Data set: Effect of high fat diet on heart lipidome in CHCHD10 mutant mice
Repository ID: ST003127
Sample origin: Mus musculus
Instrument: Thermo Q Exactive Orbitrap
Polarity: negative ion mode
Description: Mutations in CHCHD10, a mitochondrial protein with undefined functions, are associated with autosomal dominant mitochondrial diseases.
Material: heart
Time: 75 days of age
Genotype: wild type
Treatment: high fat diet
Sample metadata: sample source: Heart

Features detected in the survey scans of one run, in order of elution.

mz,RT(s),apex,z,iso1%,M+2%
1094.7385,380,2.2e5,1,79,19
506.3255,380,1.8e5,1,29,-
599.2983,380,1.4e5,1,38,-
556.3185,380,1.0e5,-,-,-
617.4161,380,7.7e4,-,-,-
1100.7763,380,6.8e4,-,-,-
687.3703,380,5.8e4,-,-,-
874.4486,380,5.0e4,-,-,-
650.3076,380,4.7e4,-,-,-
787.3051,380,4.7e4,-,-,-
686.3047,380,4.4e4,-,-,-
845.3402,380,4.3e4,-,-,-
583.3362,381,2.7e5,1,29,-
618.3184,381,1.1e5,-,-,-
702.3205,381,1.0e5,1,32,-
651.3246,381,5.7e4,-,-,-
1111.7278,381,5.0e4,1,68,-
696.3045,381,4.4e4,1,51,-
536.2999,381,3.9e4,-,-,-
980.6706,382,1.6e5,1,64,-
1048.6589,382,5.1e4,-,-,-
520.2659,383,3.6e5,1,20,-
537.2567,383,1.6e5,1,27,-
588.2535,383,1.2e5,1,22,-
713.3520,383,7.4e4,-,-,-
665.3612,384,1.5e5,1,38,-
556.3025,384,6.3e4,-,-,-
550.2561,384,5.3e4,-,-,-
582.2372,384,5.1e4,-,-,-
572.2380,384,4.9e4,-,-,-
536.2395,384,4.4e4,-,-,-
510.2375,384,3.7e4,-,-,-
687.3071,385,8.1e4,1,30,-
540.3896,385,3.9e4,-,-,-
295.2279,388,3.6e5,1,18,-
938.6244,389,1.1e5,1,34,-
547.2991,389,6.7e4,-,-,-
664.4199,389,6.4e4,1,49,-
960.6051,389,5.0e4,-,-,-
689.0055,389,4.0e4,-,-,-
773.2616,389,3.8e4,-,-,-
1105.6649,389,3.6e4,-,-,-
583.3155,390,4.6e5,1,30,4
574.3168,390,2.9e5,1,17,-
543.2965,390,2.8e5,-,-,-
605.2974,390,2.7e5,1,38,-
970.6767,390,2.2e5,-,-,-
1061.6525,390,2.2e5,1,42,-
638.3058,390,1.7e5,1,24,-
637.2869,390,1.7e5,-,-,-
1013.7306,390,1.5e5,1,53,-
584.3578,390,1.2e5,1,18,-
1480.0095,390,1.0e5,1,78,-
673.2842,390,9.7e4,-,-,-
611.2846,390,9.6e4,-,-,-
705.2749,390,9.5e4,-,-,-
288.2918,390,8.6e4,-,-,-
976.4037,390,8.5e4,-,-,-
283.1097,390,8.0e4,-,-,-
633.2684,390,7.7e4,-,-,-
698.2488,390,7.7e4,1,66,-
706.2905,390,7.1e4,-,-,-
1055.6361,390,7.0e4,-,-,-
531.3468,390,7.0e4,-,-,-
757.2877,390,6.8e4,-,-,-
485.0595,390,6.5e4,-,-,-
690.2740,390,5.8e4,-,-,-
548.3340,390,5.6e4,-,-,-
1077.6281,390,5.5e4,-,-,-
700.2740,390,5.4e4,-,-,-
559.2702,390,5.1e4,-,-,-
1081.7173,390,5.0e4,-,-,-
574.2556,390,4.8e4,-,-,-
767.2402,390,4.7e4,-,-,-
811.5304,390,4.3e4,-,-,-
635.2640,390,4.3e4,-,-,-
652.2542,390,4.2e4,-,-,-
854.3828,390,4.1e4,-,-,-
511.3213,390,3.9e4,-,-,-
834.5259,390,3.9e4,-,-,-
825.5457,390,3.8e4,-,-,-
447.0921,391,5.2e5,1,24,10
401.0865,391,3.7e5,1,32,10
615.2957,391,3.4e5,1,31,10
569.2975,391,2.7e5,-,-,-
683.2836,391,2.0e5,1,29,-
552.3189,391,1.8e5,-,-,-
329.0471,391,1.5e5,1,12,-
626.2658,391,1.3e5,1,39,-
1078.6421,391,1.3e5,1,73,-
630.2600,391,1.3e5,1,46,-
586.2891,391,1.2e5,1,23,-
1009.6387,391,1.2e5,1,48,-
1091.6405,391,1.2e5,1,41,-
992.6594,391,1.2e5,-,-,-
585.2626,391,1.1e5,1,33,39
483.3256,391,9.6e4,-,-,-
545.2936,391,9.0e4,-,-,-
1113.6228,391,8.4e4,-,-,-
832.4021,391,7.6e4,1,70,-
1006.6867,391,6.9e4,1,65,-
655.2508,391,6.6e4,-,-,-
1501.9904,391,5.9e4,-,-,-
1458.0270,391,5.8e4,-,-,-
345.2433,391,5.0e4,-,-,-
654.2772,391,4.5e4,-,-,-
1069.6588,391,4.3e4,-,-,-
362.8754,391,4.1e4,-,-,-
847.5277,391,3.9e4,-,-,-
694.2537,391,3.9e4,-,-,-
634.8817,391,3.9e4,-,-,-
1123.6223,391,3.8e4,1,101,-
546.2815,392,3.6e5,1,28,-
964.6386,392,3.3e5,1,56,12
689.3006,392,2.0e5,1,40,-
592.3620,392,2.0e5,1,34,-
563.2722,392,1.8e5,-,-,-
986.6210,392,1.6e5,1,66,27
671.3500,392,7.6e4,1,38,-
1129.6419,392,7.6e4,1,52,-
1024.5936,392,6.0e4,-,-,-
655.2943,392,5.8e4,-,-,-
650.9499,392,5.8e4,-,-,-
632.2862,392,5.6e4,-,-,-
424.1775,392,5.3e4,-,-,-
621.2709,392,4.8e4,-,-,-
653.2519,392,4.7e4,-,-,-
390.8706,392,3.8e4,-,-,-
614.2688,394,1.1e5,1,29,-
751.2713,394,8.1e4,1,49,-
544.3003,394,7.2e4,-,-,-
576.2715,394,6.9e4,-,-,-
562.2547,394,5.0e4,-,-,-
265.1479,394,4.7e4,-,-,-
628.2729,394,4.4e4,-,-,-
766.2357,394,4.3e4,-,-,-
641.3415,394,3.9e4,-,-,-
248.9219,395,4.0e4,-,-,-
1085.6652,395,3.8e4,-,-,-
592.3242,396,1.0e5,1,25,-
1107.6495,396,7.2e4,1,71,-
464.3148,396,6.0e4,-,-,-
803.2836,396,4.7e4,-,-,-
819.2587,396,3.6e4,-,-,-
667.3084,397,3.8e5,1,32,9
645.3354,397,2.0e5,1,41,-
684.2996,397,1.4e5,1,34,-
735.2959,397,1.2e5,1,31,-
657.2794,397,4.3e4,-,-,-
437.2462,397,4.1e4,-,-,-
697.3574,398,8.9e4,1,42,-
719.2793,398,6.1e4,1,31,-
729.2780,398,5.3e4,1,38,-
695.4292,398,5.3e4,1,44,-
681.2973,402,2.5e5,1,40,5
671.2687,402,1.8e5,1,34,30
663.3072,402,7.2e4,1,34,-
281.2487,402,5.3e4,-,-,-
609.2780,402,4.6e4,1,29,-
680.2979,402,4.0e4,-,-,-
625.0597,403,3.6e4,-,-,-
390.2689,406,4.4e5,1,26,4
526.3522,406,2.6e5,1,28,-
459.2947,406,1.0e5,1,35,-
550.3522,406,7.7e4,1,38,-
548.3025,406,6.1e4,1,34,17
952.4046,406,4.0e4,1,49,-
475.2466,406,3.7e4,-,-,-
689.3237,407,2.5e5,1,37,11
706.3150,407,9.9e4,1,42,12
504.3104,407,4.7e4,1,31,-
554.3473,408,3.1e5,1,29,7
978.4204,408,8.0e4,1,57,20
757.3125,408,5.8e4,1,37,16
741.2951,408,3.9e4,1,50,-
624.3358,408,3.8e4,-,-,-
679.2954,408,3.6e4,-,-,-
521.2620,414,1.1e5,1,22,-
552.3683,414,8.5e4,1,31,-
694.4314,414,6.7e4,-,-,-
534.2617,414,3.8e4,1,30,-
511.3048,415,3.8e5,1,26,5
504.2718,415,2.5e5,1,23,5
572.2593,415,9.0e4,1,21,-
579.2928,415,4.3e4,1,31,-
556.2441,415,3.7e4,-,-,-
508.3051,417,5.2e4,-,-,-
850.5624,417,3.7e4,1,58,-
283.2647,420,1.7e5,1,24,-
472.3651,420,1.2e5,1,29,3
715.3393,420,8.6e4,1,42,10
540.3530,420,6.0e4,1,29,-
732.3299,420,3.9e4,1,33,-
574.3172,422,6.3e4,1,32,-
466.2946,423,7.0e4,1,28,-
530.2873,424,1.3e5,1,29,-
547.2782,424,5.3e4,1,25,-
309.2804,425,2.7e5,1,23,-
498.3810,425,2.2e5,1,28,7
566.3689,425,9.4e4,1,34,-
